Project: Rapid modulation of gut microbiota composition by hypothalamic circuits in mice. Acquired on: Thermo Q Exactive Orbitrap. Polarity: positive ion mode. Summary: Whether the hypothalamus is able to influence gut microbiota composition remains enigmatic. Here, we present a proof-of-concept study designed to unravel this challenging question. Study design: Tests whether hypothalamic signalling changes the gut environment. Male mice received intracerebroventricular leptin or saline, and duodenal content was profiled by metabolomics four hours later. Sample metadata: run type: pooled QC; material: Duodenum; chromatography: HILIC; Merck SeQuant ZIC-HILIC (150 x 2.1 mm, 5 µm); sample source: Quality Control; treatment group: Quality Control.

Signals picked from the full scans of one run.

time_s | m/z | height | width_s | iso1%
151 | 161.092 | 1.4e5 | 20 | -
151 | 482.329 | 1.2e5 | 23 | -
151 | 388.153 | 7.9e4 | 13 | -
151 | 223.169 | 7.9e4 | 23 | -
151 | 557.362 | 7.2e4 | 16 | -
151 | 95.057 | 5.6e4 | 46 | -
151 | 269.107 | 2.5e4 | 39 | -
154 | 529.294 | 7.0e5 | 13 | 30
154 | 147.076 | 2.7e5 | 13 | -
154 | 83.040 | 2.0e5 | 39 | -
154 | 185.092 | 1.6e5 | 16 | -
154 | 434.238 | 1.2e5 | 13 | -
154 | 277.085 | 1.1e5 | 20 | -
154 | 540.338 | 8.1e4 | 20 | -
154 | 337.273 | 7.6e4 | 26 | -
154 | 133.076 | 6.4e4 | 20 | -
154 | 573.357 | 5.6e4 | 16 | -
154 | 327.166 | 4.0e4 | 26 | -
157 | 104.071 | 6.0e5 | 36 | -
157 | 173.085 | 5.7e5 | 13 | -
157 | 371.228 | 4.4e5 | 13 | -
157 | 105.042 | 3.8e5 | 13 | -
157 | 321.111 | 3.4e5 | 13 | -
157 | 788.543 | 3.2e5 | 16 | 44
157 | 276.101 | 2.9e5 | 10 | -
157 | 512.307 | 2.8e5 | 13 | -
157 | 226.144 | 2.6e5 | 13 | -
157 | 484.313 | 2.4e5 | 16 | -
157 | 146.027 | 2.1e5 | 46 | -
157 | 790.558 | 2.1e5 | 16 | 42
157 | 207.057 | 1.9e5 | 13 | -
157 | 303.155 | 1.5e5 | 13 | -
157 | 139.050 | 1.5e5 | 16 | -
157 | 114.055 | 1.4e5 | 16 | -
157 | 431.250 | 1.2e5 | 16 | -
157 | 375.169 | 1.1e5 | 16 | -
157 | 318.165 | 1.0e5 | 13 | -
157 | 284.160 | 9.0e4 | 16 | -
157 | 534.309 | 8.7e4 | 13 | -
157 | 344.181 | 7.8e4 | 16 | -
157 | 742.537 | 7.6e4 | 16 | -
157 | 267.172 | 7.3e4 | 118 | -
157 | 387.224 | 7.1e4 | 16 | -
157 | 150.034 | 6.9e4 | 16 | -
157 | 241.154 | 5.5e4 | 13 | -
157 | 174.149 | 5.4e4 | 16 | -
157 | 210.112 | 5.2e4 | 81 | -
157 | 385.208 | 5.0e4 | 13 | -
157 | 106.069 | 4.4e4 | 36 | -
157 | 160.133 | 3.7e4 | 105 | -
157 | 160.097 | 3.5e4 | 36 | -
157 | 68.050 | 3.4e4 | 65 | -
157 | 548.325 | 3.4e4 | 13 | -
157 | 86.071 | 3.1e4 | 59 | -
157 | 196.133 | 3.0e4 | 26 | -
157 | 151.087 | 3.0e4 | 56 | -
157 | 420.332 | 2.8e4 | 52 | -
157 | 240.144 | 2.7e4 | 46 | -
161 | 189.087 | 5.7e5 | 13 | -
161 | 513.298 | 2.4e5 | 23 | 29
161 | 510.328 | 2.3e5 | 23 | 34
161 | 150.077 | 1.5e5 | 16 | -
161 | 442.266 | 1.3e5 | 16 | -
161 | 411.260 | 1.0e5 | 13 | -
161 | 340.259 | 1.0e5 | 13 | -
161 | 666.384 | 9.2e4 | 16 | -
161 | 282.083 | 8.4e4 | 20 | -
161 | 263.084 | 8.0e4 | 13 | -
161 | 112.087 | 4.0e4 | 225 | -
161 | 181.072 | 3.7e4 | 65 | -
161 | 167.056 | 2.7e4 | 39 | -
164 | 152.054 | 1.6e5 | 13 | -
164 | 438.269 | 1.2e5 | 13 | -
164 | 205.064 | 1.1e5 | 16 | -
164 | 367.153 | 1.1e5 | 13 | -
164 | 430.295 | 9.8e4 | 16 | -
167 | 130.050 | 7.6e5 | 16 | -
167 | 416.213 | 7.5e5 | 13 | 21
167 | 335.212 | 7.2e5 | 13 | 14
167 | 433.240 | 2.9e5 | 13 | -
167 | 498.325 | 2.5e5 | 16 | 28
167 | 718.537 | 1.2e5 | 20 | 40
167 | 316.186 | 1.2e5 | 20 | -
167 | 171.076 | 6.7e4 | 55 | -
167 | 346.197 | 6.2e4 | 26 | -
167 | 181.097 | 4.6e4 | 29 | -
167 | 95.056 | 3.9e4 | 85 | -
167 | 175.131 | 2.5e4 | 39 | -
170 | 184.060 | 6.0e5 | 16 | 9
170 | 228.086 | 3.8e5 | 13 | -
170 | 294.206 | 3.7e5 | 13 | -
170 | 229.118 | 3.0e5 | 23 | -
170 | 201.123 | 2.6e5 | 13 | -
170 | 189.123 | 1.6e5 | 16 | -
170 | 245.095 | 1.6e5 | 16 | -
170 | 300.192 | 1.5e5 | 23 | -
170 | 428.250 | 1.5e5 | 16 | -
170 | 175.108 | 1.1e5 | 16 | -
170 | 659.339 | 9.6e4 | 13 | -
170 | 212.092 | 7.1e4 | 20 | -
170 | 388.208 | 6.1e4 | 23 | -
170 | 308.222 | 5.9e4 | 20 | -
170 | 627.369 | 5.9e4 | 23 | -
170 | 171.113 | 5.0e4 | 42 | -
170 | 486.292 | 3.5e4 | 16 | -
170 | 83.070 | 3.4e4 | 49 | -
170 | 90.094 | 2.7e4 | 23 | -
174 | 330.202 | 1.2e6 | 13 | -
174 | 482.293 | 1.0e6 | 16 | 30
174 | 290.117 | 7.8e5 | 13 | -
174 | 325.212 | 7.6e5 | 13 | -
174 | 327.101 | 3.1e5 | 23 | -
174 | 326.134 | 3.0e5 | 10 | -
174 | 661.355 | 2.8e5 | 13 | -
174 | 145.032 | 2.8e5 | 13 | -
174 | 675.334 | 2.2e5 | 13 | 37
174 | 203.103 | 1.7e5 | 13 | -
174 | 165.062 | 1.2e5 | 13 | -
174 | 114.037 | 9.8e4 | 13 | -
174 | 116.053 | 9.4e4 | 13 | -
174 | 163.056 | 9.1e4 | 16 | -
174 | 70.065 | 7.2e4 | 128 | -
174 | 164.107 | 3.4e4 | 39 | -
180 | 210.149 | 4.4e5 | 16 | 14
180 | 233.113 | 4.4e5 | 13 | -
180 | 371.193 | 1.1e5 | 16 | -
180 | 83.081 | 1.0e5 | 16 | -
180 | 81.048 | 9.9e4 | 20 | -
180 | 108.081 | 8.1e4 | 42 | -
180 | 263.069 | 7.0e4 | 20 | -
184 | 514.283 | 1.2e6 | 23 | 28
184 | 496.272 | 9.1e5 | 19 | 30
184 | 60.045 | 3.8e5 | 19 | -
184 | 317.189 | 2.8e5 | 13 | -
184 | 120.066 | 2.6e5 | 121 | -
184 | 215.103 | 2.5e5 | 16 | -
184 | 272.160 | 2.1e5 | 16 | -
184 | 126.055 | 1.6e5 | 19 | -
184 | 343.197 | 1.4e5 | 26 | -
184 | 286.176 | 1.3e5 | 16 | -
184 | 375.129 | 1.1e5 | 16 | -
184 | 138.066 | 7.4e4 | 23 | -
184 | 198.076 | 5.4e4 | 23 | -
184 | 166.097 | 4.2e4 | 144 | -
184 | 417.232 | 3.6e4 | 42 | -
184 | 144.081 | 3.2e4 | 56 | -
187 | 360.362 | 9.0e5 | 13 | -
187 | 91.051 | 3.0e5 | 13 | -
187 | 110.020 | 6.7e4 | 95 | -
187 | 330.300 | 6.5e4 | 13 | -
187 | 425.337 | 3.6e4 | 134 | -
187 | 117.102 | 3.5e4 | 111 | -
187 | 125.107 | 3.3e4 | 131 | -
187 | 192.077 | 3.1e4 | 16 | -
190 | 102.091 | 7.4e5 | 62 | 7
190 | 84.057 | 6.4e5 | 16 | 7
190 | 76.074 | 6.1e5 | 13 | -
190 | 114.128 | 4.1e4 | 42 | -
190 | 172.097 | 3.8e4 | 32 | -
193 | 304.314 | 9.0e5 | 10 | -
193 | 496.309 | 3.2e5 | 19 | 25
193 | 290.284 | 2.9e5 | 10 | -
193 | 157.097 | 1.4e5 | 16 | -
193 | 174.124 | 6.5e4 | 23 | -
193 | 92.002 | 4.9e4 | 16 | -
193 | 211.108 | 4.7e4 | 62 | -
193 | 222.135 | 3.2e4 | 81 | -
193 | 170.096 | 3.0e4 | 118 | -
193 | 117.066 | 2.9e4 | 32 | -
196 | 100.076 | 1.3e6 | 13 | -
196 | 104.071 | 6.8e5 | 69 | 7
196 | 375.187 | 4.5e5 | 16 | -
196 | 304.150 | 3.0e5 | 19 | -
196 | 529.294 | 2.6e5 | 16 | 21
196 | 371.228 | 2.4e5 | 36 | -
196 | 240.069 | 2.3e5 | 13 | -
196 | 480.277 | 1.6e5 | 26 | -
196 | 81.042 | 1.2e5 | 29 | -
196 | 416.227 | 1.1e5 | 39 | -
196 | 180.088 | 9.9e4 | 16 | -
196 | 212.139 | 7.7e4 | 26 | -
196 | 114.070 | 5.6e4 | 52 | -
196 | 330.279 | 4.5e4 | 85 | -
196 | 198.124 | 4.1e4 | 49 | -
196 | 390.300 | 2.8e4 | 45 | -
200 | 515.315 | 9.6e5 | 16 | 32
200 | 61.027 | 6.5e5 | 13 | -
200 | 72.081 | 6.1e5 | 59 | 6
200 | 61.042 | 5.0e5 | 10 | -
200 | 103.063 | 4.4e5 | 13 | -
200 | 152.071 | 3.0e5 | 13 | -
200 | 560.337 | 2.1e5 | 13 | -
200 | 300.191 | 1.1e5 | 26 | -
203 | 498.289 | 1.5e5 | 23 | -
203 | 742.538 | 1.2e5 | 29 | 53
203 | 201.087 | 7.9e4 | 13 | -
203 | 252.159 | 4.9e4 | 22 | -
203 | 242.138 | 4.7e4 | 33 | -
203 | 146.027 | 3.1e4 | 30 | -
206 | 224.083 | 1.2e6 | 10 | -
